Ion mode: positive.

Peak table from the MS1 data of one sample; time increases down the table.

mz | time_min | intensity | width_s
530.457 | 17.20 | 4.4e1 | 15
559.479 | 17.20 | 4.0e1 | 5
758.736 | 17.20 | 3.4e1 | 5
653.541 | 17.20 | 3.0e1 | 7
495.457 | 17.20 | 2.4e1 | 4
499.499 | 17.20 | 2.0e1 | 9
391.279 | 17.20 | 1.7e1 | 6
304.973 | 17.20 | 1.6e1 | 4
625.635 | 17.21 | 5.4e1 | 4
572.501 | 17.21 | 5.3e1 | 4
599.514 | 17.21 | 4.7e1 | 4
514.517 | 17.21 | 4.2e1 | 3
571.475 | 17.21 | 3.9e1 | 3
773.764 | 17.21 | 2.9e1 | 3
399.306 | 17.22 | 7.5e1 | 10
702.852 | 17.22 | 6.3e1 | 12
1348.876 | 17.22 | 5.0e1 | 4
1083.739 | 17.22 | 5.0e1 | 4
507.460 | 17.22 | 3.2e1 | 4
666.816 | 17.22 | 2.9e1 | 9
493.451 | 17.22 | 2.3e1 | 5
186.145 | 17.22 | 2.1e1 | 4
668.615 | 17.22 | 6.6e1 | 8
701.399 | 17.22 | 6.6e1 | 7
700.647 | 17.22 | 6.4e1 | 5
508.472 | 17.22 | 6.1e1 | 7
714.678 | 17.22 | 5.7e1 | 8
683.609 | 17.22 | 4.6e1 | 7
570.453 | 17.22 | 4.5e1 | 5
1084.757 | 17.22 | 4.1e1 | 4
1347.868 | 17.22 | 3.6e1 | 5
341.262 | 17.22 | 2.9e1 | 11
400.319 | 17.22 | 2.4e1 | 3
541.427 | 17.22 | 1.5e1 | 6
656.600 | 17.23 | 7.5e1 | 5
684.628 | 17.23 | 6.9e1 | 33
718.698 | 17.23 | 6.6e1 | 6
627.559 | 17.23 | 5.8e1 | 7
541.538 | 17.23 | 4.5e1 | 16
694.719 | 17.23 | 4.3e1 | 4
484.479 | 17.23 | 3.9e1 | 6
909.775 | 17.23 | 2.0e1 | 4
759.717 | 17.23 | 1.8e1 | 4
615.547 | 17.24 | 7.4e1 | 15
539.524 | 17.24 | 6.8e1 | 7
561.508 | 17.24 | 4.7e1 | 3
744.716 | 17.24 | 4.1e1 | 4
492.438 | 17.24 | 3.2e1 | 6
731.717 | 17.24 | 3.2e1 | 6
557.577 | 17.24 | 2.1e1 | 4
586.519 | 17.25 | 7.4e1 | 37
563.526 | 17.25 | 7.4e1 | 3
546.493 | 17.25 | 7.2e1 | 12
670.601 | 17.25 | 6.4e1 | 3
570.572 | 17.25 | 5.4e1 | 3
525.511 | 17.25 | 5.4e1 | 7
665.659 | 17.26 | 7.4e1 | 10
520.475 | 17.26 | 6.8e1 | 19
643.581 | 17.26 | 6.4e1 | 8
714.661 | 17.26 | 4.9e1 | 2
555.560 | 17.26 | 4.7e1 | 4
441.304 | 17.26 | 4.0e1 | 6
470.468 | 17.26 | 3.0e1 | 5
555.436 | 17.26 | 2.1e1 | 6
102.124 | 17.26 | 1.8e1 | 3
677.660 | 17.27 | 7.6e1 | 3
675.644 | 17.27 | 6.7e1 | 16
612.615 | 17.27 | 5.1e1 | 5
469.922 | 17.27 | 4.7e1 | 6
559.490 | 17.27 | 4.4e1 | 7
668.697 | 17.27 | 3.7e1 | 4
735.668 | 17.27 | 2.3e1 | 4
414.264 | 17.27 | 2.1e1 | 5
945.833 | 17.27 | 1.9e1 | 6
659.610 | 17.28 | 7.3e1 | 15
510.492 | 17.28 | 6.8e1 | 10
508.481 | 17.28 | 6.3e1 | 5
634.871 | 17.28 | 6.3e1 | 8
587.519 | 17.28 | 5.8e1 | 9
532.476 | 17.28 | 5.8e1 | 14
728.701 | 17.28 | 4.6e1 | 6
685.626 | 17.28 | 3.6e1 | 7
532.372 | 17.28 | 2.8e1 | 4
147.934 | 17.28 | 2.3e1 | 4
765.711 | 17.28 | 1.6e1 | 4
637.638 | 17.28 | 7.2e1 | 8
716.685 | 17.28 | 6.7e1 | 6
597.600 | 17.28 | 6.1e1 | 10
558.497 | 17.28 | 4.7e1 | 3
838.822 | 17.28 | 4.5e1 | 11
575.401 | 17.28 | 4.1e1 | 6
444.332 | 17.28 | 3.7e1 | 6
684.189 | 17.28 | 3.5e1 | 7
486.494 | 17.28 | 3.2e1 | 10
452.414 | 17.28 | 2.4e1 | 5
571.579 | 17.28 | 2.3e1 | 5
313.230 | 17.28 | 2.3e1 | 6
485.489 | 17.28 | 1.8e1 | 6
487.355 | 17.29 | 7.4e1 | 8
584.600 | 17.29 | 6.1e1 | 7
506.456 | 17.29 | 5.7e1 | 9
556.559 | 17.29 | 5.0e1 | 4
742.695 | 17.29 | 4.6e1 | 9
355.280 | 17.29 | 4.5e1 | 4
488.371 | 17.29 | 4.1e1 | 3
740.690 | 17.29 | 3.9e1 | 4
705.698 | 17.29 | 3.8e1 | 4
537.899 | 17.29 | 3.2e1 | 12
698.202 | 17.29 | 2.4e1 | 6
671.606 | 17.30 | 6.2e1 | 12
715.664 | 17.30 | 4.1e1 | 8
438.382 | 17.30 | 2.9e1 | 5
478.435 | 17.30 | 2.9e1 | 6
693.580 | 17.30 | 2.5e1 | 3
197.971 | 17.30 | 1.7e1 | 10
680.669 | 17.31 | 7.0e1 | 4
542.554 | 17.31 | 4.8e1 | 11
756.690 | 17.31 | 2.7e1 | 3
462.850 | 17.31 | 1.8e1 | 4
570.588 | 17.32 | 6.3e1 | 6
687.641 | 17.32 | 6.1e1 | 10
641.555 | 17.32 | 5.8e1 | 3
531.380 | 17.32 | 5.3e1 | 7
626.554 | 17.32 | 5.0e1 | 3
802.784 | 17.32 | 4.1e1 | 7
527.533 | 17.32 | 3.6e1 | 6
870.756 | 17.32 | 2.8e1 | 4
457.341 | 17.32 | 1.7e1 | 4
477.402 | 17.32 | 1.6e1 | 5
615.539 | 17.33 | 7.3e1 | 8
600.539 | 17.33 | 7.3e1 | 8
558.483 | 17.33 | 4.9e1 | 5
504.448 | 17.33 | 3.9e1 | 5
726.668 | 17.33 | 3.6e1 | 5
517.433 | 17.33 | 3.1e1 | 7
157.083 | 17.33 | 1.9e1 | 6
561.503 | 17.33 | 5.9e1 | 6
689.639 | 17.33 | 5.5e1 | 4
494.456 | 17.33 | 5.1e1 | 8
730.696 | 17.33 | 4.7e1 | 8
355.274 | 17.33 | 4.2e1 | 6
480.448 | 17.33 | 3.7e1 | 7
507.449 | 17.33 | 3.5e1 | 7
686.644 | 17.34 | 7.3e1 | 7
487.360 | 17.34 | 7.2e1 | 6
709.645 | 17.34 | 4.9e1 | 3
612.632 | 17.34 | 4.6e1 | 6
728.670 | 17.34 | 4.5e1 | 4
555.562 | 17.34 | 4.4e1 | 8
484.471 | 17.34 | 4.3e1 | 9
640.658 | 17.34 | 4.2e1 | 3
516.434 | 17.34 | 3.5e1 | 12
500.507 | 17.34 | 2.9e1 | 3
686.193 | 17.34 | 2.1e1 | 4
508.917 | 17.34 | 1.9e1 | 7
689.138 | 17.34 | 1.3e1 | 4
547.492 | 17.35 | 5.1e1 | 5
401.936 | 17.35 | 3.5e1 | 10
741.871 | 17.35 | 2.9e1 | 6
577.531 | 17.36 | 7.4e1 | 9
399.303 | 17.36 | 7.4e1 | 10
770.819 | 17.36 | 6.0e1 | 4
573.503 | 17.36 | 5.9e1 | 13
694.694 | 17.36 | 5.7e1 | 4
720.720 | 17.36 | 5.0e1 | 3
544.478 | 17.36 | 4.6e1 | 7
571.480 | 17.36 | 4.0e1 | 5
480.439 | 17.36 | 3.7e1 | 7
186.142 | 17.36 | 1.9e1 | 2
327.248 | 17.36 | 1.7e1 | 10
534.492 | 17.37 | 7.7e1 | 13
702.855 | 17.37 | 6.7e1 | 9
498.491 | 17.37 | 5.6e1 | 5
689.647 | 17.37 | 5.4e1 | 4
598.524 | 17.37 | 4.0e1 | 5
625.520 | 17.37 | 3.9e1 | 4
102.129 | 17.37 | 1.6e1 | 5
485.482 | 17.37 | 1.5e1 | 4
613.536 | 17.38 | 5.5e1 | 7
492.436 | 17.38 | 3.8e1 | 5
493.440 | 17.38 | 2.7e1 | 10
447.891 | 17.38 | 1.9e1 | 4
600.530 | 17.39 | 6.9e1 | 5
575.521 | 17.39 | 6.4e1 | 8
584.483 | 17.39 | 3.3e1 | 3
464.415 | 17.39 | 2.4e1 | 6
1006.726 | 17.39 | 2.1e1 | 5
449.368 | 17.39 | 1.6e1 | 6
611.604 | 17.39 | 6.8e1 | 8
539.526 | 17.39 | 6.6e1 | 8
718.702 | 17.39 | 6.1e1 | 8
469.918 | 17.39 | 5.9e1 | 10
484.480 | 17.39 | 4.1e1 | 10
751.506 | 17.39 | 2.8e1 | 4
414.268 | 17.39 | 1.5e1 | 4
673.625 | 17.40 | 6.9e1 | 15
726.671 | 17.40 | 4.4e1 | 5
727.682 | 17.40 | 3.6e1 | 5
513.508 | 17.40 | 3.4e1 | 6
666.810 | 17.40 | 3.1e1 | 6
530.827 | 17.40 | 3.0e1 | 5
393.296 | 17.40 | 3.0e1 | 9
747.713 | 17.40 | 2.7e1 | 4
877.829 | 17.40 | 2.3e1 | 11
385.282 | 17.40 | 2.3e1 | 5
587.512 | 17.41 | 5.5e1 | 4
103.955 | 17.41 | 2.4e1 | 3
687.428 | 17.41 | 2.2e1 | 5
687.652 | 17.42 | 5.3e1 | 5
683.600 | 17.42 | 4.9e1 | 7
697.617 | 17.42 | 4.3e1 | 9
186.145 | 17.42 | 2.4e1 | 4
643.580 | 17.43 | 7.5e1 | 20
600.540 | 17.43 | 7.0e1 | 6
528.534 | 17.43 | 4.8e1 | 7
478.442 | 17.43 | 2.7e1 | 5
326.877 | 17.43 | 2.6e1 | 3
444.317 | 17.43 | 1.9e1 | 4
692.670 | 17.44 | 7.6e1 | 4
496.475 | 17.44 | 6.8e1 | 13
665.664 | 17.44 | 5.7e1 | 4
573.495 | 17.44 | 5.4e1 | 6
710.654 | 17.44 | 5.2e1 | 4
583.591 | 17.44 | 5.0e1 | 7
729.665 | 17.44 | 3.7e1 | 10
809.850 | 17.44 | 3.1e1 | 4
587.522 | 17.44 | 6.8e1 | 5
657.596 | 17.44 | 6.1e1 | 5
714.677 | 17.44 | 5.2e1 | 20
741.861 | 17.44 | 5.2e1 | 7
689.663 | 17.44 | 5.1e1 | 3
742.482 | 17.44 | 4.1e1 | 4
571.475 | 17.44 | 3.8e1 | 4
756.700 | 17.44 | 2.9e1 | 5
634.865 | 17.45 | 7.6e1 | 14
597.597 | 17.45 | 7.5e1 | 6
702.663 | 17.45 | 7.3e1 | 5
675.630 | 17.45 | 6.8e1 | 6
728.675 | 17.45 | 5.5e1 | 5
401.933 | 17.45 | 3.8e1 | 7
760.765 | 17.45 | 3.3e1 | 6
517.432 | 17.45 | 3.1e1 | 4
490.431 | 17.45 | 2.8e1 | 5
429.308 | 17.45 | 2.7e1 | 6
748.744 | 17.45 | 2.7e1 | 5
629.565 | 17.46 | 7.1e1 | 5
615.551 | 17.46 | 5.9e1 | 5
575.516 | 17.46 | 5.7e1 | 3
696.631 | 17.46 | 5.5e1 | 5
605.881 | 17.46 | 4.3e1 | 4
466.423 | 17.46 | 3.9e1 | 4
625.519 | 17.46 | 3.4e1 | 5
157.084 | 17.46 | 2.6e1 | 14
102.088 | 17.46 | 2.5e1 | 12
555.447 | 17.46 | 2.2e1 | 5
1074.717 | 17.46 | 2.0e1 | 6
598.810 | 17.46 | 1.9e1 | 7
529.435 | 17.47 | 3.8e1 | 4
500.495 | 17.47 | 3.6e1 | 6
502.431 | 17.47 | 2.1e1 | 4
945.813 | 17.47 | 1.9e1 | 5
692.678 | 17.48 | 7.4e1 | 5
668.609 | 17.48 | 6.2e1 | 5
698.636 | 17.48 | 6.1e1 | 7
498.497 | 17.48 | 5.2e1 | 8
712.653 | 17.48 | 4.8e1 | 7
527.526 | 17.48 | 3.8e1 | 13
667.676 | 17.48 | 3.7e1 | 5
974.788 | 17.48 | 3.5e1 | 10
834.711 | 17.48 | 1.5e1 | 5
523.488 | 17.49 | 5.5e1 | 8
655.595 | 17.49 | 5.0e1 | 5
726.663 | 17.49 | 5.0e1 | 5
556.570 | 17.49 | 4.8e1 | 9
685.625 | 17.49 | 4.2e1 | 4
530.460 | 17.49 | 3.7e1 | 5
809.831 | 17.49 | 3.1e1 | 4
450.395 | 17.49 | 2.1e1 | 4
385.279 | 17.49 | 2.0e1 | 4
440.410 | 17.49 | 1.7e1 | 3
641.560 | 17.50 | 6.0e1 | 7
542.553 | 17.50 | 5.4e1 | 10
506.463 | 17.50 | 5.3e1 | 14
1042.772 | 17.50 | 2.0e1 | 4
357.253 | 17.50 | 1.6e1 | 2
572.507 | 17.50 | 6.2e1 | 22
627.565 | 17.50 | 6.0e1 | 3
584.593 | 17.50 | 5.9e1 | 11
625.635 | 17.50 | 5.3e1 | 3
699.634 | 17.50 | 5.0e1 | 8
514.520 | 17.50 | 4.3e1 | 3
482.468 | 17.50 | 4.1e1 | 4
533.467 | 17.50 | 3.9e1 | 7
480.444 | 17.50 | 3.7e1 | 9
509.480 | 17.50 | 3.5e1 | 4
619.421 | 17.50 | 2.6e1 | 8
597.474 | 17.50 | 2.4e1 | 7
828.782 | 17.50 | 1.9e1 | 5
170.096 | 17.50 | 1.7e1 | 10
510.495 | 17.51 | 7.6e1 | 18
553.533 | 17.51 | 6.9e1 | 4
532.476 | 17.51 | 6.5e1 | 13
569.577 | 17.51 | 5.9e1 | 5
516.448 | 17.51 | 3.5e1 | 6
486.486 | 17.51 | 2.1e1 | 8
438.385 | 17.51 | 2.0e1 | 3
751.504 | 17.51 | 1.7e1 | 4
686.644 | 17.52 | 7.6e1 | 4
656.599 | 17.52 | 7.4e1 | 12
661.613 | 17.52 | 7.3e1 | 5
663.630 | 17.52 | 7.3e1 | 3
671.607 | 17.52 | 6.0e1 | 17
547.487 | 17.52 | 5.4e1 | 21
558.493 | 17.52 | 4.8e1 | 11
557.451 | 17.52 | 4.5e1 | 5
521.479 | 17.52 | 4.3e1 | 14
717.700 | 17.52 | 3.3e1 | 6
605.893 | 17.52 | 3.3e1 | 5
756.713 | 17.52 | 3.0e1 | 6
870.761 | 17.52 | 2.8e1 | 6
495.469 | 17.52 | 2.7e1 | 4
750.506 | 17.52 | 1.7e1 | 5
558.482 | 17.53 | 4.9e1 | 8
544.470 | 17.53 | 4.3e1 | 6
546.493 | 17.54 | 6.6e1 | 10
684.623 | 17.54 | 6.2e1 | 9
561.502 | 17.54 | 5.8e1 | 12
535.488 | 17.54 | 5.7e1 | 25
693.674 | 17.54 | 5.5e1 | 4
583.577 | 17.54 | 5.4e1 | 6
716.672 | 17.54 | 5.3e1 | 7
786.743 | 17.54 | 2.3e1 | 3
444.446 | 17.54 | 1.8e1 | 3
518.457 | 17.55 | 4.6e1 | 15
559.485 | 17.55 | 4.3e1 | 17
772.750 | 17.55 | 3.4e1 | 5
716.690 | 17.55 | 6.1e1 | 15
413.265 | 17.55 | 4.7e1 | 16
511.497 | 17.55 | 3.9e1 | 4
500.511 | 17.55 | 2.8e1 | 4
470.468 | 17.55 | 2.1e1 | 3
510.486 | 17.56 | 6.9e1 | 6
537.503 | 17.56 | 6.6e1 | 19
704.677 | 17.56 | 6.5e1 | 14
512.504 | 17.56 | 6.4e1 | 16
695.647 | 17.56 | 5.5e1 | 4
482.457 | 17.56 | 4.5e1 | 9
541.531 | 17.56 | 4.3e1 | 5
341.259 | 17.56 | 2.2e1 | 14
471.472 | 17.56 | 1.2e1 | 6
689.649 | 17.57 | 5.7e1 | 7
523.491 | 17.57 | 4.5e1 | 3
519.453 | 17.57 | 3.6e1 | 6
504.451 | 17.57 | 3.4e1 | 3
742.468 | 17.57 | 3.3e1 | 4
507.450 | 17.57 | 3.0e1 | 6
477.406 | 17.57 | 2.2e1 | 4
385.293 | 17.57 | 1.7e1 | 4
902.715 | 17.57 | 1.3e1 | 4
611.616 | 17.58 | 6.3e1 | 10
567.549 | 17.58 | 6.1e1 | 3
601.537 | 17.58 | 6.0e1 | 7
714.663 | 17.58 | 5.5e1 | 9
697.617 | 17.58 | 3.6e1 | 5
407.334 | 17.58 | 2.0e1 | 4
197.970 | 17.58 | 1.7e1 | 13
653.661 | 17.59 | 4.2e1 | 3
713.663 | 17.59 | 3.2e1 | 6
186.149 | 17.59 | 3.1e1 | 5
685.423 | 17.60 | 5.9e1 | 9
129.988 | 17.60 | 3.6e1 | 6
406.322 | 17.60 | 3.6e1 | 3
709.707 | 17.60 | 3.2e1 | 5
100.113 | 17.61 | 4.8e1 | 4
870.766 | 17.61 | 4.5e1 | 5
326.874 | 17.61 | 4.3e1 | 5
938.731 | 17.61 | 3.9e1 | 4
504.440 | 17.61 | 3.0e1 | 2
530.453 | 17.61 | 3.0e1 | 7
527.519 | 17.61 | 2.5e1 | 4
447.884 | 17.61 | 2.2e1 | 4
462.845 | 17.61 | 1.8e1 | 7
522.494 | 17.61 | 5.4e1 | 3
640.556 | 17.61 | 5.3e1 | 3
730.685 | 17.61 | 4.9e1 | 7
186.145 | 17.61 | 3.1e1 | 7
242.920 | 17.61 | 2.0e1 | 6
693.594 | 17.62 | 2.9e1 | 4
741.859 | 17.63 | 5.0e1 | 13
870.752 | 17.63 | 5.0e1 | 5
530.829 | 17.63 | 2.9e1 | 8
431.910 | 17.63 | 2.6e1 | 4
764.527 | 17.63 | 2.2e1 | 4
393.289 | 17.63 | 1.7e1 | 7
472.472 | 17.63 | 1.5e1 | 5
628.564 | 17.64 | 6.7e1 | 4
691.658 | 17.64 | 6.3e1 | 9
573.488 | 17.64 | 3.9e1 | 4
1278.667 | 17.64 | 3.5e1 | 4
1210.709 | 17.64 | 3.3e1 | 8
